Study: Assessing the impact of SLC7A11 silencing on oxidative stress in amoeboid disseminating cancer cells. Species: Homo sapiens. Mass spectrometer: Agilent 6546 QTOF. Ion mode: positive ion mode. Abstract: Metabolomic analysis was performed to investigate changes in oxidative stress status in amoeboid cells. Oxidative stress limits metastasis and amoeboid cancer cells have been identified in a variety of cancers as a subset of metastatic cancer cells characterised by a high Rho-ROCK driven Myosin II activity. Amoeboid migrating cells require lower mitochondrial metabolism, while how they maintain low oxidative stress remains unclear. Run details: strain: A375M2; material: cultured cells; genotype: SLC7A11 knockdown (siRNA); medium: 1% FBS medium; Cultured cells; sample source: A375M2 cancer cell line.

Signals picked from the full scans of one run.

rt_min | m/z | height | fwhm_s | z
2.84 | 244.945 | 8.7e3 | 12 | -
2.84 | 210.425 | 8.4e3 | 10 | -
2.84 | 418.854 | 6.7e3 | 13 | -
2.84 | 464.846 | 6.6e3 | 10 | 1
2.84 | 350.867 | 6.5e3 | 10 | 1
2.84 | 201.419 | 5.5e3 | 10 | -
2.84 | 378.863 | 5.4e3 | 14 | -
2.84 | 152.934 | 5.2e3 | 11 | -
2.84 | 190.899 | 5.0e3 | 9 | -
2.84 | 298.904 | 5.0e3 | 11 | -
2.84 | 102.961 | 4.9e3 | 12 | -
2.84 | 238.919 | 4.7e3 | 10 | -
2.84 | 300.874 | 4.4e3 | 12 | -
2.84 | 161.926 | 4.2e3 | 10 | -
2.84 | 208.935 | 3.9e3 | 13 | -
2.86 | 120.953 | 1.3e4 | 13 | -
2.86 | 101.964 | 4.5e3 | 13 | -
2.86 | 415.844 | 4.3e3 | 6 | -
2.87 | 118.947 | 1.7e4 | 13 | -
2.87 | 109.942 | 1.5e4 | 73 | -
2.87 | 217.913 | 1.2e4 | 13 | -
2.87 | 316.879 | 7.2e3 | 12 | 2
2.87 | 131.471 | 5.8e3 | 11 | -
2.87 | 317.878 | 4.6e3 | 12 | -
2.87 | 286.923 | 4.5e3 | 13 | -
2.87 | 225.901 | 4.4e3 | 14 | -
2.87 | 420.839 | 4.2e3 | 15 | -
2.87 | 114.954 | 3.8e3 | 10 | -
2.89 | 181.930 | 1.4e4 | 13 | -
2.89 | 116.941 | 1.2e4 | 7 | -
2.89 | 208.908 | 9.1e3 | 15 | 2
2.89 | 236.886 | 7.5e3 | 8 | -
2.89 | 118.974 | 5.5e3 | 12 | -
2.89 | 305.895 | 4.8e3 | 11 | 2
2.89 | 258.917 | 4.4e3 | 13 | -
2.89 | 169.915 | 4.4e3 | 7 | -
2.89 | 117.931 | 4.3e3 | 5 | -
2.91 | 418.867 | 7.8e3 | 9 | -
2.91 | 304.874 | 5.6e3 | 25 | -
2.91 | 202.911 | 4.0e3 | 13 | -
